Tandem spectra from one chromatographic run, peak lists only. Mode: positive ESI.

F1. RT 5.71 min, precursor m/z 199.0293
125.0025  999; 158.0026  476; 106.9921  447; 176.0131  379; 97.0079  212; 78.9975  118; 74.0970  85; 148.0182  74; 130.0076  43; 100.0759  27; 128.9505  23; 199.0293  20; 146.9613  15; 55.9350  14; 120.0235  14; 158.9608  12; 60.9872  10

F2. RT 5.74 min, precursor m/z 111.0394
88.0046  999; 97.0098  906; 87.0045  182; 106.0150  58; 99.0136  56; 100.0117  40; 83.0608  35; 78.9993  32; 56.9655  25; 55.0549  24; 68.0501  23; 89.0022  21; 83.0497  21; 98.0070  20; 96.0095  20; 79.0182  19; 77.0133  19; 77.9992  16; 82.0531  15; 93.0701  13; 69.0705  11; 57.9355  10

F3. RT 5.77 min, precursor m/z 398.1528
398.1520  999; 253.0787  951; 221.1068  442; 279.0944  195; 210.0369  164; 247.1224  113; 172.0965  75; 70.0656  31; 209.0287  15; 228.0476  14; 103.0393  12; 146.0807  11; 69.0711  11; 219.0918  10

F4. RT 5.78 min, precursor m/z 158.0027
125.0025  999; 97.0079  380; 106.9921  295; 78.9975  148; 148.0182  92; 130.0077  39; 120.0237  33; 158.0027  26; 60.9871  13

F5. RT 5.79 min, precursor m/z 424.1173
424.1168  999; 305.1007  303; 321.0532  218; 289.0816  164; 306.1084  97; 291.0976  83; 323.0689  80; 179.0632  73; 304.0919  47; 290.0793  42; 287.0655  38; 153.0480  33; 288.0741  32; 169.0140  29; 126.0368  26; 135.0260  25; 81.0704  24; 380.1277  20; 68.9318  20; 398.9172  19; 355.2119  18; 349.0276  18; 269.7524  18; 229.0955  17; 58.9647  15

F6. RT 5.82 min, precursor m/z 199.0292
125.0025  999; 106.9922  454; 158.0026  425; 176.0131  328; 97.0080  201; 78.9975  104; 74.0970  86; 148.0181  60; 130.0078  36; 128.9507  24; 146.9612  20; 199.0290  18; 100.0759  17; 55.9350  16; 120.0237  11

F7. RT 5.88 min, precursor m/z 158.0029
125.0025  999; 97.0080  420; 106.9922  266; 78.9976  135; 148.0183  107; 120.0236  38; 130.0079  36; 158.0024  18; 60.9872  13

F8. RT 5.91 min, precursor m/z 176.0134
130.0651  999; 125.0025  246; 97.0079  73; 106.9922  73; 176.0133  60; 166.0288  60; 148.0183  50; 158.0025  47; 138.0339  17; 78.9975  17; 130.0081  14

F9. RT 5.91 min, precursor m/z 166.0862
120.0808  999; 142.9669  110; 84.9602  106; 103.0544  48; 131.0492  26; 102.9707  22; 102.0222  18; 148.0181  17; 156.9574  15; 107.0494  13; 120.0324  12; 83.9304  10; 138.0339  10

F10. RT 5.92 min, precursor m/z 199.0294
125.0025  999; 158.0026  505; 106.9921  459; 176.0131  366; 97.0079  224; 78.9975  123; 74.0970  69; 148.0182  61; 130.0077  35; 100.0761  24; 199.0292  22; 128.9507  19; 55.9350  16; 120.0234  16; 146.9611  15; 158.9614  14; 116.9767  13

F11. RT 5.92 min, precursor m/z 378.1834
204.0466  999; 378.1829  700; 203.0431  658; 167.0810  313; 166.0773  218; 165.0695  49; 173.1285  21; 184.0838  17; 202.0489  16; 69.0048  15; 189.7870  13; 193.0751  12; 111.0923  11; 67.9496  11

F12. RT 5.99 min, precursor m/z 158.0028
125.0026  999; 97.0080  397; 106.9922  263; 78.9976  126; 148.0183  103; 130.0078  38; 120.0237  27; 158.0025  22; 60.9871  12

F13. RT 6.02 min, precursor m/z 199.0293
125.0025  999; 158.0026  488; 106.9922  474; 176.0131  376; 97.0079  211; 78.9975  114; 74.0970  84; 148.0182  79; 130.0080  37; 100.0761  27; 128.9508  24; 199.0288  22; 60.9873  15; 120.0238  14; 146.9612  13; 55.9352  12

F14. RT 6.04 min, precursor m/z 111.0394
88.0047  999; 97.0099  802; 87.0044  91; 106.0152  80; 100.0112  55; 78.9995  32; 99.0136  31; 89.0025  27; 68.0502  26; 83.0610  21; 60.0450  17; 57.9355  16; 56.9655  15; 96.0096  15; 98.0073  13; 82.0529  13; 55.0549  12; 94.0288  12; 77.0134  11

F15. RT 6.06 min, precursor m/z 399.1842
354.1262  999; 306.1593  353; 221.1069  283; 264.1490  155; 312.1160  143; 288.1497  60; 112.0759  49; 254.0817  40; 70.0658  38; 227.0632  34; 195.0916  34; 98.0968  29; 57.0705  24; 198.0378  21; 71.0861  19; 86.0604  17; 255.1947  17; 184.0738  17; 149.0233  15; 253.0793  13; 86.0966  12; 101.0600  12; 237.7686  11

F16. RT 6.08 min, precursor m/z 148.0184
148.0181  999; 138.0341  923; 97.0081  511; 120.0234  222; 93.9315  112; 109.9262  107; 133.0523  101

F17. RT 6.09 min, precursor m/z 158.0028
125.0026  999; 97.0080  385; 106.9922  286; 78.9976  142; 148.0183  92; 130.0078  37; 120.0237  34; 158.0028  23; 60.9871  13

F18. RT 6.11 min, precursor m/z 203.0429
203.0430  999; 166.0775  972; 165.0697  410; 183.0800  36; 193.0755  33; 168.0841  27; 201.0278  12; 167.0768  10

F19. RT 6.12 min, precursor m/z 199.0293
125.0025  999; 158.0026  537; 106.9922  482; 176.0132  403; 97.0079  209; 78.9976  101; 74.0971  84; 148.0184  75; 130.0077  55; 199.0297  40; 128.9507  34; 100.0762  27; 55.9351  22; 146.9611  20; 120.0237  16; 158.9615  15; 176.9723  12; 135.9452  11; 60.9873  11; 134.9871  10; 153.9551  10

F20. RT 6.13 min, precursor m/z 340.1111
340.1107  999; 221.1069  528; 264.1487  434; 292.1436  336; 195.0913  110; 70.0658  81; 198.0371  54; 196.0753  33; 312.1143  31; 247.1231  28; 253.0776  25; 174.0372  21; 241.8872  16; 210.0373  16; 279.0955  14; 113.1078  14; 126.8501  12

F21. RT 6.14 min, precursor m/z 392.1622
204.0466  999; 203.0431  634; 392.1622  632; 167.0808  300; 166.0768  231; 165.0694  69; 202.0496  23; 187.1079  15; 194.0788  13; 201.0469  12

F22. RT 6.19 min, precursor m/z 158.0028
125.0025  999; 97.0080  373; 106.9922  282; 78.9976  135; 148.0183  94; 130.0078  39; 120.0236  30; 158.0025  25

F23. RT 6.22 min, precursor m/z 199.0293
125.0026  999; 106.9922  495; 158.0027  478; 176.0132  394; 97.0080  210; 78.9976  114; 74.0971  79; 148.0183  69; 130.0079  47; 128.9509  36; 199.0293  28; 100.0762  23; 146.9611  22; 120.0237  12; 158.9613  12

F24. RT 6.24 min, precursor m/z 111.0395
88.0047  999; 97.0099  866; 87.0045  257; 99.0137  78; 106.0150  77; 100.0115  67; 83.0609  66; 77.9993  45; 68.0500  44; 82.0531  35; 56.9655  34; 78.9994  32; 96.9479  29; 55.0549  28; 77.0133  24; 96.0094  21; 79.0183  19; 83.0495  19; 69.9943  16; 106.0069  16

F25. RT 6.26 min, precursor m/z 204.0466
204.0467  999; 167.0809  864; 166.0730  359; 184.0836  37; 194.0790  27; 60.0452  22; 202.0310  12; 96.9484  10

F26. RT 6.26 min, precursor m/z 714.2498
201.0462  999; 370.1210  692; 345.1358  522; 166.0774  272; 210.0367  170; 221.1069  162; 227.0636  96; 165.0693  92; 322.1550  71; 253.0785  40; 239.0623  36; 203.0423  34; 70.0658  33; 84.0811  33; 308.1194  31; 254.0619  30; 68.8975  29; 247.1219  25; 279.0924  22; 226.0552  20; 100.8844  20; 432.0906  20; 138.8447  17

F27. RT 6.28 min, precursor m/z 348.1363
204.0468  999; 203.0431  488; 167.0809  292; 166.0763  173; 348.1358  63; 165.0696  47; 202.0500  20; 184.0835  13

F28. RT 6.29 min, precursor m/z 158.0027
125.0025  999; 97.0080  412; 106.9922  305; 78.9976  157; 148.0183  98; 130.0078  42; 120.0239  35; 158.0024  20; 60.9873  10; 63.0029  10

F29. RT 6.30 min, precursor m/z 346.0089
202.0497  999; 201.0463  701; 167.0808  266; 166.0771  225; 302.0190  142; 112.0998  120; 346.0090  97; 165.0693  63; 70.0657  44; 97.0764  23; 72.9378  23; 328.1171  20; 184.0835  14; 90.9483  13; 99.0919  13; 114.9357  13; 116.9508  12; 130.9663  12; 71.9298  12; 132.9458  11; 99.9486  11; 261.0164  10

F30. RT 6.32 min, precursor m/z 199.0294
125.0025  999; 158.0026  482; 106.9922  482; 176.0132  344; 97.0080  233; 78.9975  122; 74.0970  101; 148.0183  67; 130.0078  46; 128.9506  32; 100.0761  28; 199.0291  23; 146.9617  22; 158.9613  16; 55.9350  13; 135.9452  11; 120.0235  11; 83.0859  11; 176.9713  10

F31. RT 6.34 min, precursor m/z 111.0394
88.0047  999; 97.0099  948; 87.0045  297; 99.0141  110; 83.0608  81; 78.9995  62; 100.0118  52; 106.0150  49; 96.0096  42; 68.0501  38; 56.9654  36; 82.0530  34; 77.9992  30; 96.9498  30; 89.0025  29; 57.9356  28; 83.0496  23; 55.0550  22; 93.0451  18; 79.0182  17; 94.0295  17; 69.9941  17; 98.0076  16; 55.0425  13

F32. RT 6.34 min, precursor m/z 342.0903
342.0898  999; 299.0479  621; 271.0527  339; 242.0265  326; 285.0685  100; 260.0369  89; 259.0538  35; 314.0955  18; 56.0501  17; 58.0658  10; 99.0918  9; 196.0756  8; 186.0357  7

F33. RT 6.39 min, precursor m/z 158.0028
125.0025  999; 97.0079  415; 106.9921  279; 78.9975  134; 148.0181  97; 130.0078  46; 120.0234  38; 158.0026  22; 55.9351  12; 60.9873  11; 143.0129  11; 112.1120  10

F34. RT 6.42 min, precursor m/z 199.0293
125.0025  999; 158.0026  505; 106.9921  489; 176.0131  382; 97.0079  211; 78.9976  127; 74.0970  92; 148.0184  63; 130.0079  39; 128.9509  37; 100.0759  31; 146.9610  24; 55.9350  17; 199.0293  16; 135.9454  15; 176.9717  10; 120.0240  10; 158.9614  10

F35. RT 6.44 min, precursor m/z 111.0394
88.0047  999; 97.0099  962; 87.0045  351; 99.0142  94; 68.0503  78; 106.0146  69; 100.0112  68; 83.0609  59; 96.0098  48; 56.9656  41; 77.9994  35; 78.9998  33; 55.0549  30; 67.9859  27; 82.0530  26; 77.0136  20; 83.0495  19; 96.9511  17; 60.0453  17; 54.9735  14; 57.9357  14

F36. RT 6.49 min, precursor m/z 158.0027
125.0025  999; 97.0080  402; 106.9922  277; 78.9975  129; 148.0183  95; 130.0078  40; 120.0235  30; 158.0024  26; 60.9871  13; 55.9351  11

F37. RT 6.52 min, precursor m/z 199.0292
125.0025  999; 158.0026  479; 106.9922  436; 176.0132  373; 97.0080  209; 78.9976  111; 74.0970  105; 148.0182  86; 130.0077  40; 128.9508  34; 146.9613  29; 100.0759  28; 55.9350  20; 199.0289  19; 158.9612  16; 60.9874  14; 134.9867  10; 135.9451  10

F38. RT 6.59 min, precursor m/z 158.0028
125.0025  999; 97.0079  377; 106.9921  276; 78.9975  127; 148.0182  103; 130.0078  43; 120.0235  32; 158.0026  24; 60.9872  10

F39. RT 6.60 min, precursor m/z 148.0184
138.0339  999; 148.0180  851; 97.0078  334; 120.0237  289; 95.9001  97

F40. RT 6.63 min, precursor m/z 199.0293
125.0025  999; 158.0026  473; 106.9921  465; 176.0131  343; 97.0079  200; 78.9976  105; 74.0970  75; 148.0184  70; 130.0079  44; 128.9506  35; 146.9607  29; 100.0760  22; 55.9350  19; 199.0291  17; 120.0236  17; 158.9614  15; 153.9557  13; 60.9871  12; 135.9453  11; 116.9766  11

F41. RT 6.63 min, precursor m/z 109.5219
87.0045  999; 96.0096  134; 86.0068  72; 77.9993  71; 72.9376  22; 67.0549  11

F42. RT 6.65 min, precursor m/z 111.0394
88.0046  999; 97.0099  943; 87.0045  319; 99.0134  95; 83.0608  54; 78.9995  52; 96.0097  44; 106.0151  43; 68.0501  41; 77.9993  39; 77.0133  29; 56.9655  27; 100.0117  25; 55.0550  24; 69.9943  23; 94.0293  20; 82.0529  20; 96.9483  16

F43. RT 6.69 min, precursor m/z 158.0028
125.0025  999; 97.0079  384; 106.9921  285; 78.9976  139; 148.0183  102; 130.0078  44; 120.0235  36; 158.0027  26; 60.9869  13; 55.9351  11

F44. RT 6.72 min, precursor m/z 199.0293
125.0025  999; 158.0026  501; 106.9921  500; 176.0132  360; 97.0079  226; 78.9975  117; 74.0970  100; 148.0182  83; 130.0080  46; 128.9507  43; 146.9610  30; 100.0759  29; 158.9609  23; 199.0290  21; 55.9351  17; 60.9875  14; 120.0235  14; 176.9718  14; 135.9452  11; 88.9688  10

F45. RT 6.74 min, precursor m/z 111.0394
88.0046  999; 97.0099  865; 87.0045  394; 99.0138  112; 106.0150  84; 100.0117  54; 83.0607  52; 96.0095  51; 67.9741  35; 68.0501  34; 78.9996  28; 56.9655  27; 96.9495  27; 89.0021  22; 98.0071  21; 77.9989  19; 82.0531  18; 66.9685  15; 53.9419  14

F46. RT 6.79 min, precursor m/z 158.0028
125.0025  999; 97.0080  414; 106.9922  283; 78.9975  133; 148.0183  102; 130.0078  45; 120.0236  37; 158.0029  22; 60.9870  13; 55.9351  11

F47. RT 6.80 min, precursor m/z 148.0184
138.0338  999; 148.0180  835; 97.0077  300; 120.0233  123; 131.0756  113; 97.9623  109; 96.9505  104; 89.8992  94; 60.0253  91

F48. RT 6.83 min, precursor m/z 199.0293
125.0025  999; 106.9922  495; 158.0026  485; 176.0132  394; 97.0080  200; 78.9975  104; 74.0970  95; 148.0182  85; 130.0078  46; 128.9508  33; 100.0761  32; 146.9609  28; 199.0294  23; 55.9351  20; 135.9450  17; 158.9609  16; 60.9874  15; 120.0233  14

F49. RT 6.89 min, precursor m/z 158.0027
125.0025  999; 97.0080  395; 106.9922  250; 148.0183  133; 78.9976  117; 130.0079  45; 120.0237  39; 158.0031  22; 60.9870  13; 96.9523  10

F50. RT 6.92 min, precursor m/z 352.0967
269.0596  999; 329.0806  720; 287.0699  534; 311.0699  327; 225.0699  319; 243.0802  275; 352.0966  151; 285.0902  124; 96.9463  82; 137.0961  78; 267.0807  69; 96.9532  51; 93.0372  47; 199.0912  38; 261.0925  38; 329.1208  36; 163.0750  34; 184.0738  31; 329.3244  30; 77.0422  28; 177.0902  27; 304.1444  23; 119.0863  23; 81.0705  22; 217.1013  22; 160.8873  19; 161.0044  19; 54.0081  17

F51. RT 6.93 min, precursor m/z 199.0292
125.0025  999; 158.0026  489; 106.9921  437; 176.0132  364; 97.0079  196; 78.9976  105; 148.0182  86; 74.0970  85; 130.0078  41; 128.9508  39; 146.9611  34; 100.0760  22; 55.9351  20; 120.0236  18; 158.9613  17; 199.0292  14; 135.9453  14; 176.9711  11

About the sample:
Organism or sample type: Homo sapiens
Study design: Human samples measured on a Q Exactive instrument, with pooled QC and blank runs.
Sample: method: Q Exactive
Project: data grenoble-08-06-2020-blabla
Tags: chu
